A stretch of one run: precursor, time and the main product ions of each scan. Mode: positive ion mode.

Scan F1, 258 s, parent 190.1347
above 40% of base peak:
103.0531 120.0803
10-40%:
104.0565 105.0686 118.0644 135.0437 144.0418 146.0599 148.0755 164.1070
below 10%:
98.1318 106.0726 107.9606 109.0371 110.0585 117.0425 121.0838 124.0630 124.9695 128.0690 131.0700 136.9581 137.0975 147.0918 152.0927 170.0613 173.0974 176.0926

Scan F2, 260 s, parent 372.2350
above 40% of base peak:
372.2374
10-40%:
279.1980
below 10%:
104.0515 112.0862 115.0857 126.1015 129.1027 130.0648 140.0808 159.0918 188.0704 189.0742 205.0975 221.1580 222.1601 230.1648 239.1864 253.1659 256.2123 270.1924 279.6991 280.2011 284.2080 301.2349 342.7142 343.2150 355.2121 363.7242

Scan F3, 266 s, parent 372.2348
above 40% of base peak:
372.2374
10-40%:
279.1979
below 10%:
112.0859 115.0855 126.1017 130.0645 140.0809 146.0591 159.0917 188.0706 189.0737 205.0972 214.1507 223.1571 225.1706 239.1506 242.1976 256.1955 270.1933 279.6990 280.2001 287.2186 341.2152 342.7135 343.2143 351.2268 355.2108 363.7244

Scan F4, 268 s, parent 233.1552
above 40% of base peak:
183.1128
10-40%:
116.0710 127.0859 132.1015 159.0910 184.1166 187.0863 231.1722 233.1589
below 10%:
112.0759 112.0884 115.0853 120.0801 126.1031 129.1007 130.0633 132.0800 137.1063 138.0909 142.0643 144.0801 155.1178 158.0847 160.0966 181.0977 191.0797 213.8091 220.1463

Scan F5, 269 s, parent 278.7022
above 40% of base peak:
120.0797
10-40%:
107.0481 110.0710 116.0704 129.1002 130.0494 131.0489 132.0522 136.0745 141.1010 158.1174 166.0858 169.0970 183.1507 201.0657 204.1382 209.1411 211.1431 220.0871 247.0711 277.1559
below 10%:
98.0587 126.1012 132.0818 147.1124 172.1125 193.0854 221.0921

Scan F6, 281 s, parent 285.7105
above 40% of base peak:
110.0705 116.0697
10-40%:
178.1331 223.1556 251.1496
below 10%:
111.0722 112.0853 114.0923 115.0916 117.0717 120.0793 126.0536 130.0493 130.0646 138.0660 159.0903 183.1488 188.0700 211.1440 222.0804 224.1565 229.0881 230.0957 237.8317 238.0927 252.1536 253.1679 285.7146

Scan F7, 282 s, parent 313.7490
above 40% of base peak:
114.0903 142.0856 213.1597
10-40%:
185.1647 188.1755 313.7518
below 10%:
100.0743 115.0937 143.0890 150.1291 171.1492 186.1680 189.1786 196.1332 214.1629 220.1675 227.1756 301.2598

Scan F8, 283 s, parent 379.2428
above 40% of base peak:
379.2454
10-40%:
286.2059
below 10%:
112.0860 115.0856 126.1019 140.0813 159.0917 188.0704 189.0733 205.0972 221.1587 225.1700 230.1649 239.1867 253.1664 256.2132 263.2027 277.6923 283.2234 284.2084 286.7075 287.2081 301.2340 348.2238 349.7215 358.2350 362.2182 370.7327

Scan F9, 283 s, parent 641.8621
above 40% of base peak:
633.3516 633.8533
10-40%:
227.1389 379.2450 413.2396 611.3573 634.3538 641.8643
below 10%:
133.0596 199.1450 228.1383 229.1545 298.1765 314.1713 315.1743 316.1787 379.7467 414.2419 514.2864 553.3328 567.3275 611.8587 612.3621 624.8389 625.3418 634.8550 639.2805 640.2819

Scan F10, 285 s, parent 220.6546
above 40% of base peak:
102.0540 120.0652
10-40%:
99.0800 121.0688
below 10%:
96.0322 105.0700 112.0843 114.1104 117.0526 124.0990 124.1219 126.0996 134.9540 136.0710 141.1128 144.0812 148.0728 149.1055 150.1267 154.1232 154.9681 172.1320 182.1226 185.0698 189.0092 197.1018 200.1283 202.1524

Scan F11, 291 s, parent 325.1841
above 40% of base peak:
114.0904
10-40%:
115.0937 120.0800 142.0858 171.1492 230.1980 245.1281
below 10%:
98.0587 100.0747 116.0692 120.0646 131.1289 143.0892 150.1292 154.0728 172.1122 185.1652 188.1754 199.1441 200.1393 213.1650 214.1659 217.1337 246.1319 312.2292

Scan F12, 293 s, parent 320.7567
above 40% of base peak:
114.0903 142.0856 213.1596
10-40%:
103.1218 185.1646 202.1911 315.2752 320.7596
below 10%:
100.0745 115.0937 143.0890 150.1292 186.1679 196.1332 203.1945 214.1629 220.1677 227.1753 316.2782

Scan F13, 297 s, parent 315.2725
above 40% of base peak:
114.0904 142.0857
10-40%:
130.0642 184.0755 185.1649 213.1600
below 10%:
96.0790 98.0588 100.0738 103.0532 103.1223 115.0932 116.0702 120.0804 126.0545 128.1076 129.1011 132.0804 141.1009 144.0793 156.0820 159.0921 181.0966 183.0905 196.1331 202.1908 227.1747 315.2740

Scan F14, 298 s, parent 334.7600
above 40% of base peak:
114.0904 142.0857 185.1647 213.1606 326.2450
10-40%:
230.1976 334.7628
below 10%:
100.0748 115.0938 131.1285 143.0891 186.1679 188.1756 196.1340 214.1638 227.1762 231.2005 327.2479

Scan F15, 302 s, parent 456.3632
above 40% of base peak:
169.1334 197.1288 263.1390 360.1920
10-40%:
98.0589 126.0546 264.1425 361.1953
below 10%:
116.0699 120.0800 129.1027 136.0756 141.1392 166.0868 167.1181 170.1373 183.1478 195.1131 198.1319 201.1225 213.1234 217.1334 229.1547

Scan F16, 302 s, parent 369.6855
above 40% of base peak:
120.0801 213.0871 230.1133
10-40%:
116.0696 133.0600 155.0813 183.1492 217.1330 231.1165 240.1713 244.1295 245.1285 252.1335 302.1499 337.2231 357.2966 365.2176
below 10%:
127.0857 159.1126 186.1082 188.1431 211.1427 212.1024 284.1381 285.1953 303.1526 334.7649 338.2269

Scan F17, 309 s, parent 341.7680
above 40% of base peak:
114.0904 142.0858 185.1649 213.1598 326.2438
10-40%:
128.1175 214.1301 227.1864 229.1548 244.2132 327.2471 341.7712
below 10%:
100.0746 112.0860 115.0936 120.0803 143.0892 145.1443 156.0946 169.1087 186.1680 196.1332 197.1037 202.1915 214.1629 228.1894 230.1576 245.2154

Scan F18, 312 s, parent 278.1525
above 40% of base peak:
116.0702 149.0990 166.0862 200.1396 220.0877
10-40%:
120.0790 132.0113 132.0739 132.1004 141.1005 144.0788 155.1168 168.1078 181.1025 183.1118 192.0949 194.1171 195.1122 197.1290 201.1234 211.1437 228.1336 229.1147 229.1558 233.0358 240.1532 263.1399 267.1541

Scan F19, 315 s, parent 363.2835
above 40% of base peak:
114.0904 142.0855 213.1598 326.2438
10-40%:
171.1495 185.1649 188.1756 316.1654 327.2463 363.2861
below 10%:
100.0743 115.0932 116.0698 120.0795 143.0901 187.0861 189.1785 203.0816 214.1640 220.1682 227.1751 230.0445 257.2104 287.2441 289.1535 312.2273 317.1672 345.1435

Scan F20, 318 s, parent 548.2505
above 40% of base peak:
229.1547 326.2073
10-40%:
200.1395
below 10%:
126.0538 155.1174 195.1132 228.1348 325.1870

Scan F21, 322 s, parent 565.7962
above 40% of base peak:
116.0696 229.1550 326.2071 565.7994
10-40%:
120.0802 183.1489 211.1430 212.1392 213.1257 230.1138 244.1299 263.1411 327.2104 337.1863 359.1931 360.1959 450.2710
below 10%:
104.0528 147.0760 230.1583 233.1257 240.1340 245.1291 261.1225 342.2000 379.2447 457.2461 563.2995

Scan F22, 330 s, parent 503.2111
above 40% of base peak:
184.0758 229.0971
10-40%:
183.0918 230.1012
below 10%:
130.0645 146.0596 148.0598 159.0918 185.0790 188.0703 199.1085 255.1496 257.0917 283.1440 328.1642 356.1594 503.2137

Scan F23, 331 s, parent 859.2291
above 40% of base peak:
136.0611 348.0701
10-40%:
349.0726
below 10%:
126.0545 137.0626 410.0261 540.0346 859.2307

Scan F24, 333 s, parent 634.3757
above 40% of base peak:
244.1293
10-40%:
147.0752 229.1542 245.1307 312.1912 326.2069 337.2219 358.1407 360.1913 361.1947 530.2960 609.3370 625.8651 626.3679 634.3746
below 10%:
116.0687 155.0808 184.0757 211.1442 263.1394 298.1755 327.2106 365.2175 610.3427 618.3458 626.8671 630.3659 632.2547

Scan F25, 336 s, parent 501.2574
above 40% of base peak:
230.1134
10-40%:
213.0870 229.1552
below 10%:
116.0689 120.0798 133.0602 136.0747 148.0605 183.1487 184.0765 212.1038 229.0973 230.1598 231.1154 233.1285 245.1259 249.1595 261.1240 330.1656 337.2238 365.2177

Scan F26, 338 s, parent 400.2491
above 40% of base peak:
116.0695 400.2508
10-40%:
120.0802 132.1003 229.1545 261.1345 307.2108 398.1699
below 10%:
110.0700 129.1018 130.0484 136.0737 140.0690 148.0610 155.0811 159.0918 174.0558 188.0700 224.1368 227.1177 244.1333 245.0952 251.1698 253.1605 255.1155 307.7148 313.7493 379.2516

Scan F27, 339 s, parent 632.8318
above 40% of base peak:
229.1544 244.1293 360.1917
10-40%:
147.0755 217.1338 230.1139 230.1575 245.1297 256.1293 263.1382 326.2075 361.1955 375.2020 403.1971 609.3394 629.3644
below 10%:
116.0701 155.0799 211.1446 227.1027 246.1329 337.2229 365.2190 376.2100 404.2035 610.3423 618.3503 630.3657

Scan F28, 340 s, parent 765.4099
above 40% of base peak:
555.3132
10-40%:
211.1439 229.1547 248.1237 308.1602 308.1974 409.2425 427.2550 556.3170
below 10%:
98.0591 116.0697 120.0803 126.0540 147.0756 155.0813 183.1487 195.1130 217.1333 230.1139 244.1298 244.1647 245.1273 326.2080 360.1908 410.2468 458.2633 530.2979 537.3009

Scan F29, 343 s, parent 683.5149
above 40% of base peak:
326.2431 439.3279 679.3788 680.3833
10-40%:
116.0695 183.1504 196.1322 211.1440 213.1591 229.1545 244.1301 263.1385 327.2465 358.1976 360.1899 425.1903 440.3322 532.3124
below 10%:
185.1651 197.1288 217.1326 245.1272 302.1338 326.2079 457.2485 641.3734 681.3818 681.4202

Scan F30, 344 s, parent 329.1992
above 40% of base peak:
120.0802 171.1492 184.1388 199.1442 263.1389
10-40%:
166.0864 169.1336 172.1520 197.1286 198.1360 200.1472 228.1596 280.2018 296.1971 298.2125
below 10%:
116.0698 121.0834 128.0709 130.0846 136.1134 167.1182 182.1538 229.1633 253.1933 255.1129 264.1415 299.2173 324.1923

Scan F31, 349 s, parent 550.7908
above 40% of base peak:
230.1135
10-40%:
136.0746 183.1495 229.1545 231.1163 235.1449 263.1395 326.2086 337.2223 365.2183 439.2918
below 10%:
116.0694 211.1432 212.1048 212.1444 213.0880 213.1227 217.1333 236.1447 244.1302 245.1302 252.1352 264.1425 327.2097 342.2386 360.1912 419.7276 440.2939

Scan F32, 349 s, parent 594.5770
above 40% of base peak:
106.0494 116.0689 229.1549 244.1288 326.2070 590.2847 590.7894 591.2903 594.5820
10-40%:
129.1014 147.1127 211.1432 217.1392 230.1129 273.1322 365.1838 383.2307 383.2675 422.2244 499.7910 535.3041 537.6450 537.9762 575.9842 576.3223 590.0720 590.3421 591.8281

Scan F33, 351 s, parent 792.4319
above 40% of base peak:
425.1925 426.1939
10-40%:
229.1541 230.1120 326.2055 360.1915 440.2455 790.4117 792.4269
below 10%:
116.0691 129.1015 212.1011 213.1230 217.1179 244.1307 245.1308 250.1424 286.1753 327.2120 329.1839 360.2427 361.1943 383.2275 415.2038 427.2602 530.2958 789.3544 790.4774

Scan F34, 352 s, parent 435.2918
above 40% of base peak:
413.2768 413.7782
10-40%:
143.1172 171.1132 213.1590 320.2368 388.2554 414.2792 435.2942
below 10%:
116.0694 129.1015 130.0851 159.0917 172.1164 185.1648 188.0709 205.0971 242.1501 257.1605 258.1450 270.1814 275.1723 290.7121 312.2284 320.7391 355.2707 383.2653 383.7537

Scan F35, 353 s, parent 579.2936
above 40% of base peak:
229.1550 326.2072
10-40%:
116.0695 226.1556 254.1499 327.2102 413.2758
below 10%:
120.0814 183.1485 205.0980 211.1446 213.1232 230.1135 230.1579 244.1302 249.1362 255.1540 263.1396 328.2104 344.1833 408.1982 435.2961 440.2511 570.7882 571.2822 576.2715 577.3037 579.2981

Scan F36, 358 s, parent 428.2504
above 40% of base peak:
263.1391 297.1869 298.1766 360.1920 397.2444
10-40%:
169.1334 171.1128 197.1285 199.1077 232.1337 250.1436 264.1423 296.1965 297.6880 345.7133 361.1949 369.2494 395.2657 398.2474 425.1917
below 10%:
120.0798 199.1440 280.1663 299.1795 326.2436 379.2336 426.1954 428.2531

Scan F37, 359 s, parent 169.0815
above 40% of base peak:
126.0308
10-40%:
95.0839 98.0342 99.0423 103.0536 105.0684 120.0804 127.0373
below 10%:
96.0881 96.9403 99.9428 104.0546 105.0431 108.0203 108.0536 109.0618 113.0226 115.0539 121.0389 122.0000 123.0047 123.0428 123.0789 128.0468 133.0650 141.0695 143.0659 151.0752

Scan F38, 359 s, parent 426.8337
above 40% of base peak:
263.1388 297.1868 298.1763 360.1917 397.2443
10-40%:
169.1333 171.1123 197.1285 199.1076 250.1440 264.1424 296.1966 297.6881 345.7130 361.1948 369.2493 395.2654 398.2470 425.1917
below 10%:
120.0800 199.1428 215.1067 232.1332 280.1660 299.1801 346.2154 379.2333 407.1815

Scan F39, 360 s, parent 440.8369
above 40% of base peak:
116.0701 326.2440 388.7191 389.2213 439.2429
10-40%:
120.0796 142.0858 169.1346 171.1129 185.1655 197.1289 199.1073 211.1446 213.1605 229.1553 263.1402 308.1757 312.2271 327.2487 360.1917 382.1739 417.2261 418.2201
below 10%:
114.0896 199.1453 209.0914 298.1743 361.1935

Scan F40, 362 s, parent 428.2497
above 40% of base peak:
263.1392 297.1870 298.1769 360.1915 397.2442
10-40%:
171.1131 197.1281 199.1081 232.1334 250.1442 264.1421 296.1963 297.6889 345.7134 361.1942 395.2639 398.2462 425.1912 426.1945 428.2519
below 10%:
116.0693 169.1340 280.1666 299.1793 346.2143 369.2497 379.2348 407.1815

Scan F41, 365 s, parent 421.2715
above 40% of base peak:
421.2743
10-40%:
328.2343
below 10%:
102.0903 109.0750 112.0860 115.0853 116.0696 126.1019 127.0856 129.1024 149.0227 159.0915 188.0708 205.0970 210.1598 232.1329 238.1543 250.1439 253.1655 255.1813 263.1888 272.1944 275.7072 298.7107 305.2316 328.7359 329.2371 407.1797

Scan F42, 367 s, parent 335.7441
above 40% of base peak:
147.1121 171.1492 185.1647 199.1441 213.1596 260.1970
10-40%:
129.1015 130.0643 130.0858 172.1525 261.1990 312.2284
below 10%:
100.0745 120.0795 131.0683 131.0897 143.1549 148.1153 186.1683 200.1470 214.1634 242.1864 259.1451 313.2322 326.2421 335.7472

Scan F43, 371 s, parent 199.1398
above 40% of base peak:
142.1585 154.0733
10-40%:
98.0587 100.0744 124.1102 126.0427 130.0643 169.1325 181.0772 197.1286
below 10%:
98.0441 99.0637 107.0931 108.0455 111.0780 116.9750 117.0682 117.9350 125.0703 125.1133 128.9867 143.0868 144.0454 149.1085 153.0315 153.0653 155.0759 182.0843

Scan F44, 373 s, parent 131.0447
above 40% of base peak:
103.0533
10-40%:
102.0457 104.0552 105.0434
below 10%:
95.0476 100.0003

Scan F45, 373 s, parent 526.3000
above 40% of base peak:
171.0918 215.1389 227.1544 312.1710 395.2288 526.3003
10-40%:
116.0691 144.0800 158.0839 181.0966 228.1576 229.1545 284.1759 313.1736 396.2331 413.2169
below 10%:
155.0800 159.0889 172.0958 195.1117 199.0851 216.1431 250.1540 255.1455 267.1489 268.1461 295.1453 414.2191

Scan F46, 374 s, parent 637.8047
above 40% of base peak:
136.0752 229.1543 326.2071 637.8069
10-40%:
211.1446 230.1152 235.1189 261.1219 327.2132 376.1872 427.2547 437.2053 485.7358 486.2372 556.2769 567.2700 567.7695 593.2891 623.8094 624.8158
below 10%:
120.0803 221.0766 233.1274 382.1879 474.2262 486.7391 581.2609 635.3743

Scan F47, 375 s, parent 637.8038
above 40% of base peak:
136.0748 637.8069
10-40%:
116.0695 229.1552 230.1122 235.1188 326.2061 474.2267 485.7348 567.2676
below 10%:
187.0920 221.0775 261.1229 312.1923 327.2089 437.2081 437.7101 486.2369 545.2491 556.2796 556.7750 568.2697 581.2658 593.2871 623.8100 624.3105 624.8101 635.3738

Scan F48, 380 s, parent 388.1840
above 40% of base peak:
130.0641 184.0751 229.0974
10-40%:
136.9736 156.0794 183.0921 185.0792
below 10%:
114.0911 116.0692 118.0664 120.0809 129.0668 131.0659 144.0799 146.0595 154.9831 159.0927 185.1074 188.0701 211.0884 213.0928 214.9892 215.1388 230.1003 230.9617 231.1143 233.0003 240.0664

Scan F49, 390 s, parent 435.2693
above 40% of base peak:
413.2774 413.7782
10-40%:
320.2375
below 10%:
116.0695 154.0967 159.0914 188.0707 264.1966 290.7114 320.7387 383.7526 404.7654 414.2803 414.7811 435.2733

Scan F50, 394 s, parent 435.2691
above 40% of base peak:
413.2766
10-40%:
320.2361 413.7786 414.2789
below 10%:
116.0699 149.0244 159.0935 162.0383 183.1495 193.0978 205.1042 211.1433 221.1304 229.1554 246.1773 270.1887 307.2482 320.7377 321.2443 326.2089 348.7107 383.7530 392.2668 392.7679 404.7610 414.7795 415.2856 435.2656

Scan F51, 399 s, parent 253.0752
above 40% of base peak:
120.0793
10-40%:
97.9908 103.0537 105.0681 133.0644 134.9549 149.0603 159.0435 166.0875 190.0863 199.0515 229.0971 241.0636 242.0679 250.1454
below 10%:
95.0157 95.0825 105.0422 126.1008 141.1091 144.0438 162.0497 170.0584 194.1532 196.1159 207.1193 209.0323 211.0495

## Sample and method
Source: Photorhabdus or Xenorhabdus
Mass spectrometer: impact
Study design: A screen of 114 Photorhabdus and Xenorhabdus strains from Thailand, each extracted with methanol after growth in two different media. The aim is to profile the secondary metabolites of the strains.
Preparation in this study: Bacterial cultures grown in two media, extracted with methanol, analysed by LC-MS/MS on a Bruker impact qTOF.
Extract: methanol
Method: Bruker impact qTOF LC-MS/MS
Material: bacterial culture extract
Study: PhotoXeno Thai screen
